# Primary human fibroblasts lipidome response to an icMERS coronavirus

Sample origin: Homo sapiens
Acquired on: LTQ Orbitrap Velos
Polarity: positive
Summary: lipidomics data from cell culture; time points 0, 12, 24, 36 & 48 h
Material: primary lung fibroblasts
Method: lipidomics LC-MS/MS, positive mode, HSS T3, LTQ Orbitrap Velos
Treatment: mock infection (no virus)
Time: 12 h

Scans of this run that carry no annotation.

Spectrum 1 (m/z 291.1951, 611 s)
**Strong** 273.1985
**Medium** 151.0629, 190.1228, 207.1587, 233.1501, 263.2589
**Weak** 123.0984, 163.1780, 217.1714, 231.2658, 234.1052, 235.0975, 245.0946, 249.2009

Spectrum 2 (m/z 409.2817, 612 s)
**Strong** 349.2841, 391.3882, 392.4200
**Medium** 185.1580, 307.2973, 311.3328, 335.3143, 351.2516, 356.4358, 363.3521, 364.3330, 365.2685, 374.3647
**Weak** 265.2483

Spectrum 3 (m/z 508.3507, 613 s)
**Strong** 450.3524, 490.5198, 491.3536, 499.4779
**Medium** 283.2573, 377.4327, 395.4404, 409.4433, 411.1461, 423.0615, 431.2847, 434.2359, 448.2504, 500.2548

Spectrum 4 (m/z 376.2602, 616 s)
**Strong** 293.2600, 302.2172, 358.3235, 359.2864
**Medium** 209.1660, 270.2779, 275.1236, 292.2591, 306.3055, 318.3123, 331.2339, 332.2203, 341.3210, 361.7564

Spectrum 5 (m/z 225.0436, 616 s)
**Strong** 105.0335, 166.9576
**Medium** 209.0294
**Weak** 95.0854, 109.1014, 123.1169, 151.1118, 179.1792, 184.8890, 184.9694, 189.1652, 197.0972, 207.1749, 211.0084

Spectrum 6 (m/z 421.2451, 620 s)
**Strong** 319.1658, 376.2874
**Medium** 337.2026
**Weak** 320.2178, 375.3039, 403.3013, 404.3524

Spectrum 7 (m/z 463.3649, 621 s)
**Strong** 376.3627, 445.4506, 446.2473, 454.7590, 455.4168
**Medium** 403.3934, 405.4361, 418.4820, 427.2841, 444.7431
**Weak** 378.1625, 407.4301, 431.5262, 433.0363

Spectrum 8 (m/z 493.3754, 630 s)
**Strong** 102.0638, 392.2722
**Medium** 448.3670, 475.4174, 476.3568
**Weak** 118.1225, 374.3651, 377.1931, 393.4412, 394.4383, 433.3208, 434.7959, 457.4195, 461.3163

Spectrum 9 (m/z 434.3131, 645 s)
**Strong** 350.3256
**Medium** 332.3824, 371.4171, 376.3953, 390.3710, 417.4142
**Weak** 225.2474, 262.1972, 314.2248, 317.1950, 321.1054, 322.9965, 392.9491, 400.4777

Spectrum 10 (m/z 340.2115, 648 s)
**Strong** 267.2589, 322.2971, 323.3709
**Medium** 201.0695, 325.1222
**Weak** 132.9288, 141.0862, 242.2413, 249.2709, 283.0456, 294.2668, 295.2261, 305.2598, 309.1423

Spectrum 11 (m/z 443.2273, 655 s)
**Strong** 383.1651, 398.8110, 425.4038, 426.2741
**Medium** 145.1193, 197.1075, 215.0408, 229.1962, 348.9140, 363.3706, 369.3510, 397.2298, 407.2569, 437.3470

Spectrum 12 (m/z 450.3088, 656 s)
**Strong** 392.3672
**Medium** 365.2730, 390.3179, 405.3975, 418.4019, 432.4343, 433.3187
**Weak** 219.1242, 226.0871, 233.2216, 319.3405, 377.4264, 387.4039, 442.2267
